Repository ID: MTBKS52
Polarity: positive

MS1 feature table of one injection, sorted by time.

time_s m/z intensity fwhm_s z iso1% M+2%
8 113.962 5.8e1 6 - - -
8 135.946 1.6e1 8 - - -
9 142.959 1.2e1 6 - - -
9 115.966 1.1e1 6 - - -
11 186.957 3.7e1 10 - - -
12 114.972 1.7e1 10 - - -
13 156.969 1.1e1 4 - - -
13 163.944 1.4e1 6 - - -
13 303.883 1.2e1 4 - - -
14 143.961 3.7e1 7 - - -
14 107.953 1.2e1 11 - - -
14 114.074 1.1e1 7 - - -
17 107.956 1.5e1 4 - - -
17 142.963 1.2e1 4 - - -
17 159.969 1.1e1 4 - - -
18 118.942 2.1e1 13 - - -
19 186.960 3.4e1 7 - - -
19 241.884 2.6e1 9 - - -
20 128.954 5.3e1 4 - - -
20 258.886 1.7e1 5 - - -
20 107.950 1.5e1 7 - - -
20 163.101 1.6e1 5 - - -
21 145.930 3.4e1 3 - - -
22 117.938 3.9e1 19 - - -
23 154.975 1.4e1 4 - - -
23 114.966 1.9e1 8 - - -
24 118.946 1.5e1 5 - - -
26 143.959 3.4e1 6 - - -
27 135.948 2.0e1 9 - - -
27 142.965 1.9e1 4 - - -
28 112.960 1.6e1 7 - - -
28 241.887 1.5e1 14 - - -
28 107.954 1.4e1 4 - - -
29 186.956 3.3e1 5 - - -
31 135.944 2.0e1 5 - - -
32 114.970 1.4e1 5 - - -
32 140.960 1.2e1 4 - - -
33 142.960 1.4e1 6 - - -
33 154.968 1.1e1 4 - - -
35 186.960 3.2e1 4 - - -
35 143.960 3.7e1 9 - - -
36 118.943 1.8e1 8 - - -
36 258.885 1.4e1 4 - - -
36 303.880 1.2e1 9 - - -
36 140.993 1.1e1 6 - - -
37 114.072 1.0e1 6 - - -
40 117.938 3.0e1 3 - - -
41 146.169 2.4e1 2 - - -
42 132.998 3.6e1 4 - - -
42 216.911 1.3e1 5 - - -
42 107.002 1.3e1 5 - - -
42 527.892 6.6e1 3 - - -
42 670.833 5.6e1 3 - - -
42 411.927 5.2e1 3 - - -
42 129.031 5.2e1 4 - - -
42 215.914 3.6e1 3 - - -
42 450.896 3.4e1 2 - - -
42 265.933 2.9e1 3 - - -
42 156.015 2.0e1 4 - - -
43 255.943 6.4e1 4 - - -
43 296.939 5.4e1 4 - - -
43 526.899 5.0e1 4 - - -
43 673.826 3.7e1 2 - - -
43 105.003 2.8e1 4 - - -
43 115.987 2.8e1 4 - - -
43 116.985 2.4e1 4 - - -
43 153.945 1.4e1 4 - - -
43 112.967 5.7e1 4 - - -
43 105.005 3.8e1 4 - - -
43 232.929 2.5e1 2 - - -
43 203.972 2.4e1 4 - - -
44 100.025 4.7e1 4 - - -
44 241.997 3.0e1 4 - - -
44 153.035 2.1e1 4 - - -
44 151.955 1.7e1 4 - - -
47 1218.426 6.5e1 3 - - -
47 1038.515 6.0e1 3 - - -
47 1366.375 6.0e1 2 - - -
47 1123.479 5.9e1 3 - - -
47 1285.414 3.8e1 3 - - -
47 1409.324 2.8e1 2 - - -
47 1165.942 2.2e1 3 - - -
47 1207.433 6.0e1 3 - - -
47 950.550 5.7e1 3 - - -
47 1000.519 5.4e1 2 - - -
47 957.545 3.8e1 4 - - -
48 954.525 5.4e1 4 - - -
48 1043.494 3.5e1 3 - - -
48 1496.298 3.2e1 2 - - -
50 448.756 4.0e1 4 - - -
50 133.063 3.3e1 4 - - -
50 287.128 2.4e1 3 - - -
52 118.087 4.1e1 3 - - -
53 114.971 1.4e1 4 - - -
53 255.106 1.6e1 5 - - -
54 457.109 6.6e1 2 - - -
54 295.063 6.0e1 2 - - -
56 120.065 2.3e1 4 - - -
56 106.048 1.6e1 6 - - -
56 712.705 6.6e1 3 - - -
56 157.016 3.8e1 4 - - -
56 115.042 3.5e1 7 - - -
56 204.087 3.4e1 3 - - -
57 364.062 5.3e1 3 - - -
57 1189.422 5.1e1 3 - - -
57 259.086 4.5e1 3 - - -
57 189.039 4.0e1 3 - - -
57 115.038 3.3e1 3 - - -
57 133.060 1.8e1 4 - - -
57 101.025 1.2e1 3 - - -
57 503.199 6.0e1 5 - - -
57 414.052 5.6e1 3 - - -
57 264.023 4.8e1 6 - - -
57 360.149 4.8e1 3 - - -
57 561.214 3.5e1 3 - - -
57 708.222 2.1e1 3 - - -
57 149.061 1.9e1 5 - - -
57 1050.311 1.4e1 4 - - -
58 414.042 5.1e1 5 - - -
58 265.021 4.4e1 5 - - -
58 217.130 4.1e1 2 - - -
58 354.105 3.1e1 5 - - -
58 1543.343 2.5e1 3 - - -
58 143.032 2.3e1 6 - - -
58 837.130 5.6e1 4 - - -
58 775.134 4.7e1 7 - - -
59 836.132 4.5e1 6 - - -
59 531.061 3.5e1 4 - - -
59 463.057 1.9e1 4 - - -
59 138.054 1.6e1 6 - - -
60 116.068 2.7e1 2 - - -
60 440.022 1.0e1 5 - - -
62 126.972 1.1e1 4 - - -
62 333.973 1.0e1 5 - - -
63 531.969 1.1e1 5 - - -
64 205.949 2.7e1 3 - - -
64 285.905 1.3e1 3 - - -
64 189.043 2.2e1 6 - - -
65 543.130 5.9e1 7 - - -
65 130.970 1.6e1 5 - - -
65 158.964 1.4e1 6 - - -
65 334.965 1.2e1 7 - - -
67 148.062 5.5e1 12 - - -
67 115.041 2.1e1 6 - - -
68 105.110 1.1e1 5 - - -
68 325.034 2.7e1 3 - - -
68 277.118 1.7e1 4 - - -
69 277.026 4.8e1 4 - - -
70 128.950 2.8e1 7 - - -
72 514.122 2.4e1 4 - - -
72 495.011 1.4e1 5 - - -
74 277.102 4.5e1 4 - - -
74 189.039 1.6e1 4 - - -
74 275.992 2.8e1 10 - - -
75 136.064 1.6e1 3 - - -
75 495.018 1.7e1 5 - - -
76 397.046 1.8e1 4 - - -
76 143.960 1.8e1 12 - - -
77 158.964 4.3e1 9 - - -
77 128.951 4.2e1 9 - - -
77 130.967 3.3e1 7 - - -
77 396.033 3.0e1 7 - - -
77 101.021 1.3e1 4 - - -
77 115.040 2.2e1 5 - - -
78 136.062 5.4e1 3 - - -
78 308.093 3.6e1 2 - - -
78 261.051 3.1e1 3 - - -
78 172.060 1.5e1 2 - - -
78 146.093 6.5e1 2 - - -
78 189.039 2.3e1 4 - - -
79 338.086 1.0e1 4 - - -
80 124.040 3.2e1 3 - - -
81 114.968 1.5e1 4 - - -
81 143.032 3.4e1 5 - - -
81 263.019 3.2e1 3 - - -
82 462.976 3.1e1 3 - - -
82 227.012 2.9e1 4 - - -
83 115.042 1.5e1 10 - - -
83 186.962 1.3e1 4 - - -
83 128.954 3.0e1 4 - - -
84 157.011 1.9e1 4 - - -
84 145.932 1.1e1 4 - - -
84 141.958 6.6e1 21 - - -
85 463.973 2.0e1 3 - - -
85 287.965 1.2e1 4 - - -
86 104.053 3.3e1 5 - - -
86 348.068 3.2e1 3 - - -
86 114.971 1.1e1 3 - - -
86 258.960 1.0e1 3 - - -
87 285.940 2.4e1 5 - - -
88 195.943 1.3e1 3 - - -
88 170.018 2.6e1 4 - - -
88 406.973 1.9e1 5 - - -
88 223.060 1.6e1 5 - - -
89 123.008 4.8e1 3 - - -
89 223.066 1.5e1 5 - - -
89 673.173 5.2e1 3 - - -
89 452.984 4.6e1 5 - - -
89 568.129 2.0e1 4 - - -
90 440.983 6.5e1 3 - - -
90 111.008 5.8e1 3 - - -
90 157.014 5.6e1 4 - - -
90 147.030 2.5e1 4 - - -
90 114.076 1.3e1 9 - - -
90 321.990 1.1e1 4 - - -
91 229.154 4.7e1 5 - - -
91 201.955 4.3e1 7 - - -
91 348.069 3.7e1 3 - - -
91 287.972 2.0e1 4 - - -
91 215.020 1.6e1 5 - - -
91 335.938 2.2e1 5 - - -
91 381.077 1.7e1 6 - - -
92 113.963 3.6e1 8 - - -
92 117.939 1.6e1 5 - - -
92 189.041 1.2e1 5 - - -
95 148.063 1.6e1 4 - - -
96 130.046 3.7e1 4 - - -
96 229.160 1.5e1 3 - - -
97 128.952 4.8e1 16 - - -
97 228.966 4.7e1 5 - - -
98 130.966 4.3e1 22 - - -
98 114.968 1.5e1 11 - - -
99 104.107 1.4e1 8 - - -
99 229.153 1.5e1 5 - - -
101 186.957 2.1e1 8 - - -
101 127.037 1.2e1 5 - - -
101 163.100 1.1e1 8 - - -
102 130.970 4.0e1 5 - - -
103 145.930 2.8e1 3 - - -
104 385.074 1.3e1 5 - - -
104 118.944 1.3e1 3 - - -
104 107.953 1.1e1 8 - - -
105 514.121 2.1e1 7 - - -
105 330.064 1.7e1 4 - - -
106 143.959 3.1e1 9 - - -
106 322.582 2.9e1 4 - - -
106 135.945 1.4e1 5 - - -
106 186.951 1.8e1 4 - - -
106 156.968 1.1e1 4 - - -
107 130.050 4.1e1 8 - - -
107 201.948 1.0e1 4 - - -
107 107.956 1.1e1 4 - - -
108 275.998 1.0e1 3 - - -
108 643.165 3.5e1 4 - - -
109 538.126 1.6e1 4 - - -
110 112.962 1.3e1 9 - - -
111 186.959 2.5e1 6 - - -
112 484.112 4.7e1 6 - - -
112 119.048 4.2e1 5 - - -
112 229.157 3.9e1 7 - - -
112 614.164 3.6e1 4 - - -
112 486.127 1.0e1 2 - - -
113 130.052 2.6e1 3 - - -
113 148.054 1.2e1 3 - - -
113 115.967 1.1e1 5 - - -
113 213.979 4.1e1 3 - - -
113 298.566 1.4e1 3 - - -
114 241.158 4.3e1 3 - - -
114 199.944 2.4e1 3 - - -
115 117.937 1.6e1 6 - - -
115 170.043 5.5e1 3 - - -
116 205.034 3.1e1 8 - - -
116 142.049 2.1e1 4 - - -
116 145.019 1.8e1 5 - - -
117 205.030 1.9e1 4 - - -
117 252.072 3.3e1 4 - - -
118 112.960 1.6e1 3 - - -
119 143.956 1.6e1 6 - - -
121 233.147 2.9e1 3 - - -
121 115.963 1.3e1 8 - - -
121 142.965 1.3e1 6 - - -
122 116.073 1.3e1 7 - - -
123 133.105 6.0e1 3 - - -
124 159.965 1.0e1 4 - - -
125 241.152 1.8e1 5 - - -
125 115.967 1.6e1 5 - - -
126 246.143 2.6e1 2 - - -
127 334.157 6.4e1 3 1 11 -
127 346.113 2.5e1 3 - - -
127 117.942 1.5e1 4 - - -
127 182.977 1.2e1 5 - - -
129 422.108 2.7e1 3 - - -
129 184.999 2.1e1 4 - - -
130 117.937 1.7e1 3 - - -
131 261.145 4.8e1 3 - - -
132 568.152 2.3e1 4 - - -
132 481.113 1.8e1 2 - - -
132 221.084 1.2e1 4 - - -
132 128.951 5.1e1 8 - - -
133 117.934 1.2e1 9 - - -
135 191.080 1.7e1 4 - - -
135 179.072 1.5e1 3 - - -
135 169.977 1.1e1 4 - - -
136 151.096 2.0e1 2 - - -
136 203.139 3.4e1 4 - - -
136 193.093 1.0e1 4 - - -
137 143.959 2.1e1 13 - - -
138 356.028 2.1e1 2 - - -
138 109.034 1.3e1 3 - - -
139 128.952 6.3e1 14 - - -
139 114.075 1.1e1 6 - - -
139 189.122 3.4e1 2 - - -
140 186.956 4.1e1 16 - - -
140 158.006 1.2e1 4 - - -
141 111.980 1.7e1 6 - - -
142 115.966 1.5e1 5 - - -
145 305.121 5.8e1 4 - - -
145 263.092 1.7e1 3 - - -
146 126.966 1.0e1 5 - - -
146 113.965 6.1e1 39 - - -
147 169.048 2.6e1 3 - - -
147 138.055 2.4e1 3 - - -
150 434.172 1.2e1 4 - - -
150 116.070 1.2e1 3 - - -
151 215.136 1.3e1 4 - - -
151 247.964 4.6e1 2 - - -
151 219.966 3.3e1 3 - - -
152 186.955 4.3e1 10 1 12 -
153 149.059 3.6e1 5 - - -
153 107.048 1.6e1 4 - - -
153 117.941 1.5e1 4 - - -
155 143.961 1.8e1 6 - - -
155 100.509 1.8e1 5 - - -
156 111.019 2.9e1 5 - - -
157 112.959 1.5e1 10 - - -
157 368.101 3.0e1 2 - - -
157 221.084 1.3e1 3 - - -
157 169.976 1.2e1 8 - - -
158 159.968 1.3e1 10 - - -
159 369.995 6.5e1 3 - - -
159 137.024 1.6e1 4 - - -
159 318.202 1.3e1 2 - - -
159 184.989 1.2e1 6 - - -
160 115.961 1.4e1 13 - - -
160 111.982 1.7e1 6 - - -
161 186.959 3.6e1 3 - - -
161 114.970 1.9e1 16 - - -
162 112.014 1.3e1 10 - - -
162 143.959 1.2e1 5 - - -
163 404.149 1.5e1 3 - - -
163 110.015 1.3e1 3 - - -
163 112.019 1.3e1 7 - - -
164 115.969 1.5e1 5 - - -
165 281.150 1.8e1 4 - - -
165 111.989 1.6e1 5 - - -
165 158.080 1.2e1 5 - - -
165 112.952 1.1e1 5 - - -
167 111.020 3.4e1 15 - - -
167 128.952 6.4e1 28 - - -
167 111.982 1.9e1 4 - - -
169 186.959 4.5e1 7 - - -
170 112.960 1.3e1 4 - - -
170 112.019 1.1e1 6 - - -
170 156.965 1.0e1 4 - - -
170 145.928 1.7e1 12 - - -
171 132.100 1.5e1 5 - - -
171 204.136 1.1e1 2 - - -
171 233.152 3.7e1 2 - - -
171 159.029 2.4e1 4 - - -
171 254.087 2.0e1 3 - - -
173 186.955 4.1e1 13 - - -
173 115.966 1.7e1 4 - - -
173 159.966 1.2e1 4 - - -
174 141.958 5.7e1 18 - - -
175 363.162 5.6e1 3 - - -
175 111.977 1.3e1 6 - - -
175 143.961 1.2e1 4 - - -
176 135.100 5.5e1 4 - - -
176 328.196 3.1e1 2 - - -
176 335.115 2.0e1 3 - - -
176 157.999 1.0e1 5 - - -
177 112.955 1.3e1 4 - - -
179 142.962 1.0e1 4 - - -
180 105.072 2.3e1 3 - - -
181 145.931 2.3e1 20 - - -
181 122.095 1.4e1 4 - - -
182 159.964 1.3e1 5 - - -
182 100.509 1.3e1 15 - - -
182 112.011 2.1e1 12 - - -
183 117.936 1.2e1 4 - - -
183 113.966 6.6e1 8 - - -
183 275.892 1.1e1 4 - - -
184 186.958 4.0e1 5 - - -
185 231.175 3.3e1 4 - - -
186 229.153 4.5e1 8 - - -
186 757.176 3.3e1 4 - - -
188 157.083 2.3e1 3 - - -
188 111.982 2.1e1 14 - - -
190 115.963 1.7e1 5 - - -
191 146.063 2.4e1 5 - - -
192 159.094 1.5e1 4 - - -
192 209.089 1.5e1 5 - - -
192 413.125 2.3e1 3 - - -
193 231.063 3.8e1 3 - - -
193 114.975 1.4e1 3 - - -
193 832.127 1.2e1 2 - - -
194 302.128 2.1e1 4 - - -
194 267.122 2.0e1 3 - - -
196 111.982 2.2e1 13 - - -
196 169.977 1.7e1 4 - - -
